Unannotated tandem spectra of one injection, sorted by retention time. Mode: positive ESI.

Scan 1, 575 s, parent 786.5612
{"ions": [[117.0944, 5], [389.2621, 6], [447.3038, 8], [505.3498, 7], [563.3882, 6], [621.4359, 6], [679.4766, 7], [717.5259, 9], [786.5616, 999]]}

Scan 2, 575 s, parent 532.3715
{"ions": [[90.9794, 41], [529.3906, 32], [530.3766, 49], [532.3741, 999]]}

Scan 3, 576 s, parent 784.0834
{"ions": [[117.0939, 482], [157.1083, 314], [157.1240, 276], [175.1364, 454], [186.1297, 372], [215.1529, 327], [233.1818, 351], [313.2073, 204], [331.2198, 213], [365.1476, 262], [389.2628, 576], [447.3048, 999], [505.3481, 710], [563.3891, 739], [564.3930, 271], [621.4302, 659], [679.4791, 523], [680.4834, 240], [717.5243, 946], [718.5219, 305], [725.5111, 232], [737.5272, 402], [780.1863, 218], [780.5200, 832], [780.8531, 756], [781.1923, 496], [781.5296, 535], [781.6063, 305]]}

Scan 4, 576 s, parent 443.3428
{"ions": [[179.0709, 83], [259.0410, 49], [441.2969, 61], [441.3316, 67], [443.3447, 999]]}

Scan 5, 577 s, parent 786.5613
{"ions": [[389.2608, 5], [447.3046, 7], [505.3465, 7], [563.3917, 7], [679.4744, 6], [786.5608, 999]]}

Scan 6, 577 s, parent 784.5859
{"ions": [[117.0942, 552], [157.1091, 285], [157.1241, 310], [175.1380, 602], [186.1303, 291], [215.1531, 192], [233.1803, 321], [244.1737, 211], [313.2080, 305], [371.2490, 246], [389.2612, 814], [447.3047, 868], [505.3483, 999], [506.3534, 251], [563.3924, 789], [564.3986, 263], [621.4350, 594], [622.4352, 236], [679.4761, 742], [717.5207, 435], [718.5173, 197], [725.8562, 185], [737.5204, 643], [738.5228, 238], [780.8603, 358], [781.2023, 443], [781.5326, 382]]}

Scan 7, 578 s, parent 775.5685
{"ions": [[115.0791, 148], [117.0936, 382], [157.1089, 166], [157.1255, 170], [175.1403, 441], [186.1309, 168], [233.1795, 227], [313.2091, 267], [331.2179, 327], [389.2610, 530], [447.3058, 483], [448.3124, 175], [503.3282, 184], [505.3480, 603], [506.3503, 151], [563.3887, 372], [564.3964, 167], [621.4366, 478], [622.4346, 177], [643.5391, 158], [679.4740, 300], [680.4764, 178], [737.5247, 292], [738.5222, 158], [751.5098, 139], [757.1901, 227], [771.5264, 376], [771.8572, 999], [771.9838, 162], [772.0393, 421], [772.1898, 957], [772.5316, 903], [772.8522, 357], [773.0396, 265], [773.1765, 381], [773.5092, 270]]}

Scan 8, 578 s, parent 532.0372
{"ions": [[90.9798, 21], [158.9652, 29], [191.0742, 23], [529.3956, 54], [530.3687, 42], [532.0367, 999]]}

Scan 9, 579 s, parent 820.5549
{"ions": [[785.5538, 55], [786.0568, 27], [786.5610, 999], [787.0626, 915], [787.5643, 492], [788.0665, 172], [788.5693, 68], [816.5722, 24], [820.5523, 43]]}

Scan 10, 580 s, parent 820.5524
{"ions": [[785.5525, 72], [786.0540, 33], [786.5599, 999], [787.0627, 884], [787.5624, 487], [788.0640, 140], [788.5690, 45], [816.5890, 22], [817.0793, 38], [820.5643, 45]]}

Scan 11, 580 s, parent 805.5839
{"ions": [[99.0826, 120], [115.0797, 81], [117.0942, 337], [157.1095, 190], [157.1265, 173], [175.1389, 270], [186.1294, 330], [215.1501, 81], [233.1828, 150], [299.1451, 142], [313.2094, 107], [331.2192, 121], [389.2612, 408], [445.2889, 91], [447.3021, 382], [448.3130, 120], [503.3365, 99], [505.3485, 369], [506.3493, 188], [563.3899, 347], [564.3929, 85], [621.4367, 296], [679.4799, 244], [680.4866, 81], [737.5212, 130], [771.5426, 147], [772.0364, 86], [795.5547, 203], [796.5743, 98], [802.0667, 98], [802.5671, 147], [802.9069, 877], [803.0593, 89], [803.2444, 999], [803.5780, 822], [803.9159, 383]]}

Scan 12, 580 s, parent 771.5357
{"ions": [[99.0833, 20], [117.0933, 51], [175.1384, 22], [186.1283, 31], [226.9583, 146], [233.1810, 21], [331.2202, 25], [337.1112, 34], [362.9376, 18], [389.2645, 80], [447.3054, 81], [448.3068, 24], [505.3465, 38], [561.3686, 22], [563.3893, 48], [621.4332, 57], [643.5427, 58], [679.4768, 46], [725.5179, 91], [725.8519, 109], [726.1804, 60], [726.5301, 28], [727.4974, 20], [737.5247, 40], [751.4996, 21], [768.5312, 22], [768.8076, 23], [768.8696, 40], [769.0352, 23], [769.1991, 47], [769.4469, 35], [769.5301, 41], [769.5805, 34], [769.8650, 23], [769.9548, 31], [771.5341, 999]]}

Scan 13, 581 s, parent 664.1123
{"ions": [[158.9722, 90], [226.9563, 128], [233.0848, 56], [337.1185, 67], [365.1478, 93], [621.4255, 85], [639.4398, 102], [643.4360, 63], [644.1232, 68], [660.9526, 110], [661.1848, 126], [661.4638, 360], [661.6990, 101], [661.9734, 188], [662.4666, 437], [664.1201, 999]]}

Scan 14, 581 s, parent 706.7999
{"ions": [[131.0759, 46], [158.9694, 52], [226.9611, 161], [365.1448, 999], [366.1487, 259], [430.8575, 73], [643.5417, 293], [644.5560, 55], [682.7966, 79], [683.1371, 43], [683.4684, 193], [683.8077, 105], [684.1412, 70], [688.1450, 48], [688.4767, 61], [690.7165, 48], [703.1537, 118], [703.4849, 160], [703.8171, 56], [703.9176, 90], [703.9879, 44], [704.1463, 42], [704.4486, 73], [704.7956, 135], [704.9348, 74], [704.9752, 51], [705.1291, 210], [706.8030, 721]]}

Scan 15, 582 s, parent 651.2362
{"ions": [[337.1141, 999], [338.1160, 222], [339.1191, 37], [648.1017, 37], [648.4357, 56], [648.7692, 49], [649.1085, 20], [649.4440, 167], [649.5132, 23]]}

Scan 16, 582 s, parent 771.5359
{"ions": [[81.0338, 19], [99.0833, 11], [117.0929, 15], [177.1170, 11], [226.9577, 65], [337.1116, 21], [362.9382, 20], [389.2605, 19], [414.3120, 17], [447.3041, 19], [448.3059, 12], [505.3520, 21], [563.3877, 16], [621.4325, 29], [643.5430, 21], [679.4783, 19], [712.8076, 13], [725.5114, 31], [725.8486, 64], [726.1791, 34], [726.5228, 14], [727.4984, 16], [728.1618, 11], [737.5193, 24], [745.5284, 12], [748.5348, 16], [768.5246, 15], [768.8478, 21], [769.2136, 24], [769.4452, 17], [769.5425, 34], [769.8734, 18], [769.9562, 17], [771.5366, 999]]}

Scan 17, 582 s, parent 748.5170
{"ions": [[129.9917, 65], [216.9300, 31], [226.9574, 38], [643.5403, 31], [678.6266, 64], [679.6207, 42], [722.1550, 43], [723.4745, 35], [725.5189, 999], [725.8523, 984], [726.1846, 787], [726.5175, 356], [726.8550, 218], [727.1833, 69], [727.5042, 187], [727.8328, 126], [728.1647, 189], [728.5054, 79], [734.5032, 30], [744.8671, 369], [745.0015, 42], [745.1981, 534], [745.4559, 45], [745.5338, 390], [745.8711, 183], [746.2024, 77], [746.2520, 42], [746.4076, 33], [746.5194, 120], [746.8445, 91], [748.5115, 106]]}

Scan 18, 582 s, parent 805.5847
{"ions": [[117.0936, 152], [157.1070, 89], [157.1260, 70], [175.1369, 76], [186.1297, 76], [215.1495, 49], [226.9581, 103], [233.1812, 137], [313.2074, 62], [331.2232, 74], [371.2527, 62], [389.2592, 175], [447.3040, 196], [448.3066, 62], [505.3454, 172], [561.3674, 49], [563.3917, 136], [621.4364, 153], [679.4745, 133], [737.5261, 108], [738.5214, 45], [771.5355, 236], [772.0429, 176], [772.5354, 82], [781.2057, 50], [795.5628, 78], [796.5710, 47], [802.0659, 118], [802.5579, 197], [802.9051, 872], [803.0471, 56], [803.2417, 999], [803.4575, 49], [803.5745, 903], [803.9114, 573], [804.0674, 54]]}

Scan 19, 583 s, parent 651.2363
{"ions": [[337.1134, 999], [338.1172, 218], [339.1219, 37], [648.1011, 87], [648.4343, 90], [648.7695, 73], [649.1119, 38], [649.4447, 125]]}

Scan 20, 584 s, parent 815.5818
{"ions": [[117.0935, 8], [175.1399, 7], [186.1300, 7], [233.1819, 6], [447.3019, 7], [505.3425, 9], [563.3824, 8], [621.4265, 12], [678.6160, 5], [737.5189, 8], [785.5569, 13], [786.0332, 5], [786.5638, 52], [787.0640, 36], [787.5634, 11], [790.8695, 14], [791.2102, 8], [791.5473, 11], [791.8762, 10], [795.5694, 7], [812.5480, 12], [813.4791, 6], [813.5278, 6], [813.9729, 5], [814.0816, 5], [815.5824, 999]]}

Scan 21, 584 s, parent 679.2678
{"ions": [[337.1140, 467], [338.1161, 127], [365.1015, 47], [365.1457, 999], [366.1496, 284], [367.1494, 26], [653.4431, 24], [653.7838, 49], [654.1137, 37], [676.4726, 27], [676.6130, 26], [677.3799, 58], [677.4540, 314], [677.5938, 22]]}

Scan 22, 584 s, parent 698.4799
{"ions": [[158.9716, 34], [226.9568, 238], [397.2992, 32], [621.4337, 35], [673.4603, 40], [675.4433, 39], [675.7832, 40], [678.4722, 50], [678.7897, 55], [679.4503, 84], [679.7014, 41], [694.9799, 38], [695.2547, 40], [695.4871, 88], [695.5521, 199], [695.7452, 34], [695.9916, 36], [696.5609, 177], [696.6231, 73], [696.9785, 66], [698.4797, 999]]}

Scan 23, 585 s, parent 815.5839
{"ions": [[117.0940, 6], [186.1303, 7], [389.2616, 8], [447.3075, 7], [505.3482, 8], [563.3942, 6], [621.4374, 5], [679.4818, 7], [786.5674, 9], [787.0654, 7], [791.2115, 6], [815.5827, 999]]}

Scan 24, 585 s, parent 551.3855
{"ions": [[337.1210, 30], [435.2623, 41], [436.2621, 29], [548.3839, 27], [549.3459, 25], [549.4921, 63], [551.3863, 999]]}

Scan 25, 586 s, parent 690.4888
{"ions": [[158.9683, 24], [216.9285, 22], [226.9572, 55], [644.4572, 20], [664.4582, 36], [668.1467, 26], [668.7964, 57], [669.1326, 52], [669.4716, 33], [669.7906, 21], [686.9498, 37], [687.4698, 48], [687.7855, 26], [688.4662, 49], [688.8004, 71], [690.4880, 999]]}

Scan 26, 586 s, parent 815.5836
{"ions": [[117.0943, 5], [337.1148, 7], [389.2645, 6], [447.3044, 8], [505.3495, 7], [563.3936, 7], [621.4311, 5], [679.4717, 5], [815.5830, 999]]}

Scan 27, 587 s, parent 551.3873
{"ions": [[158.9673, 10], [226.9590, 10], [240.9224, 11], [337.1164, 13], [338.1149, 13], [389.2620, 11], [435.2613, 19], [549.4960, 27], [551.3855, 999]]}

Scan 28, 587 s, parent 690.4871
{"ions": [[216.9281, 44], [226.9598, 141], [420.8953, 35], [545.3671, 24], [668.7919, 101], [669.1318, 73], [669.4600, 41], [669.8010, 38], [670.1161, 29], [686.9619, 95], [687.2205, 31], [687.4560, 36], [687.5472, 65], [688.1396, 44], [688.4481, 40], [688.5151, 41], [688.7913, 32], [690.4901, 999]]}

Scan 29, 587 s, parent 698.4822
{"ions": [[90.9789, 62], [158.9695, 86], [226.9581, 400], [337.1125, 37], [362.9370, 64], [397.3041, 37], [662.4792, 38], [673.4528, 44], [678.6043, 42], [679.1154, 41], [679.4588, 36], [679.6993, 52], [679.9495, 39], [694.9875, 40], [695.4016, 41], [695.4788, 101], [695.5646, 145], [696.1567, 36], [696.4974, 77], [696.5582, 169], [696.8062, 206], [698.4780, 999]]}

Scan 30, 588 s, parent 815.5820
{"ions": [[389.2601, 6], [447.3041, 8], [505.3483, 7], [563.3901, 5], [621.4370, 7], [679.4761, 6], [815.5828, 999]]}

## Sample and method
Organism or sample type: Homo sapiens
Acquired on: impact
Material: Urine
Method: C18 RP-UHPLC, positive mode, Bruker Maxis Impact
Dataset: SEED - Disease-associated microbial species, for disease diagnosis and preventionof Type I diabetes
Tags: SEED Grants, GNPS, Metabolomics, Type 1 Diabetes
